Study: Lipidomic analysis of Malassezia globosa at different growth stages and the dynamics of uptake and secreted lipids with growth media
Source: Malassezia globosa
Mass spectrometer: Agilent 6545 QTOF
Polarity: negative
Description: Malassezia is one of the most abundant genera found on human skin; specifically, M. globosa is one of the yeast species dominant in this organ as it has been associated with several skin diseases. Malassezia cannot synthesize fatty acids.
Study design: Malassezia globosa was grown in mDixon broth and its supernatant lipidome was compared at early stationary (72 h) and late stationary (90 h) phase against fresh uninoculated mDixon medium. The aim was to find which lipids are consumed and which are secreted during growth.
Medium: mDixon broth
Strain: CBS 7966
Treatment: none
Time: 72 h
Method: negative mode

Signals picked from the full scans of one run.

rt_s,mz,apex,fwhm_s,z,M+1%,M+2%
1159,103.002,3.4e3,9,-,-,-
1160,517.321,2.0e3,7,-,-,-
1161,174.007,2.0e3,12,-,-,-
1162,191.016,2.0e3,8,-,-,-
1165,516.324,2.4e3,47,-,-,-
1165,147.009,2.4e3,3,-,-,-
1169,714.580,2.2e3,5,-,-,-
1170,782.568,2.1e3,5,-,-,-
1170,783.565,4.7e3,5,1,41,17
1170,713.578,3.3e3,6,-,-,-
1173,485.317,3.5e3,29,-,-,-
1175,460.315,2.5e3,33,-,-,-
1176,119.036,4.7e3,5,-,-,-
1176,204.018,2.3e3,9,-,-,-
1182,1420.294,2.1e3,6,1,104,-
1182,233.009,2.6e3,7,-,-,-
1183,219.050,2.2e3,5,-,-,-
1183,1419.294,2.0e3,5,-,-,-
1183,187.004,2.1e3,8,-,-,-
1184,232.013,2.0e3,4,-,-,-
1195,239.060,3.3e3,5,-,-,-
1196,223.029,2.2e3,6,-,-,-
1197,165.041,2.8e3,6,-,-,-
1197,313.080,2.0e3,5,-,-,-
1200,147.009,2.5e3,6,-,-,-
1205,190.019,2.0e3,2,-,-,-
1215,461.311,3.2e3,41,-,-,-
1224,339.201,3.5e3,89,-,-,-
1226,460.315,2.0e3,34,-,-,-
1228,1381.317,2.0e3,5,1,102,69
1228,1494.311,2.0e3,4,1,84,61
1228,443.351,2.0e3,8,-,-,-
1230,104.001,1.9e3,2,-,-,-
1230,325.185,4.3e3,224,-,-,-
1234,473.313,3.0e3,8,-,-,-
1234,186.007,2.0e3,6,-,-,-
1234,165.041,3.4e3,5,-,-,-
1234,223.029,2.0e3,8,-,-,-
1235,239.060,3.1e3,5,-,-,-
1235,233.009,2.4e3,7,-,-,-
1235,219.049,2.2e3,5,-,-,-
1235,313.079,2.1e3,5,1,35,39
1235,187.004,2.4e3,10,-,-,-
1236,204.997,2.7e3,5,-,-,-
1241,130.017,4.2e3,3,-,-,-
1254,955.971,1.9e3,2,-,-,-
1257,311.170,3.7e3,208,-,-,-
1258,190.019,2.0e3,2,-,-,-
1260,515.323,3.9e3,44,-,-,-
1261,514.326,2.9e3,42,-,-,-
1268,313.079,2.2e3,4,-,-,-
1268,516.324,2.1e3,36,-,-,-
1269,239.060,4.0e3,4,-,-,-
1269,165.041,3.4e3,5,-,-,-
1269,485.316,3.2e3,36,-,-,-
1269,223.029,3.2e3,8,-,-,-
1270,1454.337,2.7e3,5,1,97,94
1270,461.311,3.5e3,17,-,-,-
1271,531.318,1.9e3,19,-,-,-
1274,103.002,3.3e3,24,-,-,-
1280,417.323,5.2e3,5,-,-,-
1281,291.051,1.9e3,6,-,-,-
1281,761.600,3.5e3,4,1,62,-
1281,565.380,3.4e3,4,-,-,-
1281,219.049,3.1e3,8,-,-,-
1281,204.000,2.5e3,7,-,-,-
1281,457.300,8.9e3,4,-,-,-
1281,657.395,7.4e3,3,1,54,14
1281,429.268,5.1e3,3,1,27,-
1281,445.318,3.5e3,6,1,45,-
1281,165.041,2.8e3,2,-,-,-
1281,458.310,2.3e3,3,-,-,-
1282,204.997,3.7e3,8,-,-,-
1282,233.009,3.0e3,4,-,-,-
1282,187.003,2.8e3,6,-,-,-
1282,456.303,2.3e3,3,-,-,-
1282,459.315,3.6e3,5,-,-,-
1282,186.007,2.5e3,7,-,-,-
1282,218.053,2.0e3,8,-,-,-
1282,239.060,2.9e3,7,-,-,-
1282,223.029,2.8e3,5,-,-,-
1283,473.313,4.1e3,14,-,-,-
1301,239.061,3.4e3,7,-,-,-
1301,313.080,2.2e3,4,-,-,-
1302,165.041,2.7e3,4,-,-,-
1302,143.901,2.3e3,3,-,-,-
1308,1527.357,1.9e3,6,-,-,-
1308,1528.356,3.2e3,5,1,99,95
1309,223.029,2.4e3,5,-,-,-
1314,515.323,3.8e3,37,-,-,-
1316,516.324,1.9e3,32,-,-,-
1318,489.314,3.7e3,31,-,-,-
1323,473.313,5.8e3,11,-,-,-
1323,105.017,2.1e3,5,-,-,-
1323,232.012,2.1e3,8,-,-,-
1323,446.321,1.9e3,7,-,-,-
1323,456.304,5.1e3,5,-,-,-
1323,218.053,2.7e3,7,-,-,-
1323,165.041,2.6e3,12,-,-,-
1323,313.080,2.3e3,5,-,-,-
1323,459.315,4.5e3,8,-,-,-
1323,501.363,3.2e3,5,1,32,15
1324,219.049,5.3e3,7,-,-,-
1324,565.381,4.2e3,6,1,46,26
1324,204.001,2.5e3,9,-,-,-
1324,186.007,2.1e3,7,-,-,-
1324,457.300,1.7e4,5,1,28,-
1324,761.600,6.2e3,5,1,59,32
1324,204.997,5.9e3,8,-,-,-
1324,223.029,4.9e3,5,-,-,-
1324,297.048,2.7e3,4,-,-,-
1324,290.055,2.5e3,5,-,-,-
1324,428.272,2.2e3,6,-,-,-
1324,657.395,2.0e4,5,1,51,13
1324,429.269,1.0e4,5,1,33,7
1324,239.060,3.9e3,6,-,-,-
1324,291.051,2.8e3,6,-,-,-
1324,187.003,2.8e3,11,-,-,-
1324,460.317,2.8e3,7,-,-,-
1325,416.325,2.6e3,6,-,-,-
1325,233.009,2.5e3,8,-,-,-
1325,474.316,2.5e3,9,-,-,-
1325,527.450,2.1e3,6,1,54,-
1325,417.323,6.5e3,7,1,35,-
1325,445.318,4.0e3,7,-,-,-
1325,145.049,2.0e3,6,-,-,-
1325,415.319,2.0e3,14,-,-,-
1343,1602.375,3.1e3,4,-,-,-
1343,1715.369,1.9e3,5,1,129,-
1344,1603.374,3.6e3,5,1,95,62
1345,104.997,2.3e3,3,-,-,-
1346,489.314,3.7e3,28,-,-,-
1346,514.326,2.6e3,28,-,-,-
1348,515.323,3.5e3,30,-,-,-
1351,103.002,2.8e3,20,-,-,-
1351,143.901,2.0e3,11,-,-,-
1360,399.312,2.1e3,7,-,-,-
1360,459.315,5.5e3,10,-,-,-
1360,313.079,3.4e3,6,1,35,-
1361,658.398,1.0e4,7,-,-,-
1361,165.041,5.5e3,8,1,21,-
1361,130.000,4.9e3,20,-,-,-
1361,430.272,3.0e3,6,-,-,-
1361,239.060,6.3e3,5,-,-,-
1361,416.325,2.1e3,10,-,-,-
1361,191.000,2.0e3,7,-,-,-
1361,115.001,2.0e3,9,-,-,-
1361,223.029,5.1e3,6,-,-,-
1361,762.602,5.0e3,8,1,51,25
1361,565.380,4.8e3,8,-,-,-
1361,458.308,4.5e3,7,-,-,-
1361,529.464,2.4e3,4,1,37,-
1362,429.269,1.1e4,6,-,-,-
1362,297.048,3.0e3,6,-,-,-
1362,657.395,2.0e4,7,-,-,-
1362,219.049,6.7e3,7,-,-,-
1362,204.997,5.9e3,12,-,-,-
1362,456.303,4.5e3,6,-,-,-
1362,290.055,4.3e3,4,-,-,-
1362,428.272,2.9e3,6,-,-,-
1362,659.401,2.7e3,7,-,-,-
1362,291.051,4.6e3,7,-,-,-
1362,218.053,3.2e3,6,-,-,-
1362,145.049,2.5e3,6,-,-,-
1363,457.300,1.8e4,6,-,-,-
1363,761.600,8.5e3,6,-,-,-
1363,566.382,2.8e3,6,1,33,-
1363,187.004,3.8e3,5,-,-,-
1363,186.007,2.7e3,11,-,-,-
1364,417.323,5.2e3,10,-,-,-
1364,501.363,3.6e3,8,-,-,-
1364,232.013,2.0e3,9,-,-,-
1364,105.017,2.6e3,10,-,-,-
1364,474.316,2.4e3,12,-,-,-
1365,445.318,3.6e3,12,-,-,-
1365,204.000,3.0e3,10,-,-,-
1365,527.449,2.3e3,8,1,42,-
1365,413.309,2.6e3,9,-,-,-
1366,453.291,2.3e3,10,-,-,-
1366,415.310,2.1e3,3,-,-,-
1366,415.316,2.0e3,21,-,-,-
1367,233.009,2.4e3,10,-,-,-
1376,1676.395,2.9e3,5,1,114,-
1383,165.041,2.9e3,5,-,-,-
1384,239.060,2.8e3,4,-,-,-
1384,223.029,2.2e3,6,1,27,-
1386,514.326,2.4e3,26,-,-,-
1390,143.901,2.2e3,6,-,-,-
1390,485.317,3.2e3,27,-,-,-
1391,515.323,4.0e3,28,-,-,-
1392,487.310,4.3e4,32,1,33,-
1394,459.315,6.4e3,10,-,-,-
1394,659.401,2.8e3,8,-,-,-
1394,415.312,2.2e3,15,-,-,-
1394,115.002,2.0e3,9,-,-,-
1395,417.323,5.6e3,10,-,-,-
1395,458.316,2.9e3,2,-,-,-
1395,566.382,2.7e3,8,-,-,-
1395,416.325,2.5e3,10,-,-,-
1396,565.380,5.2e3,8,-,-,-
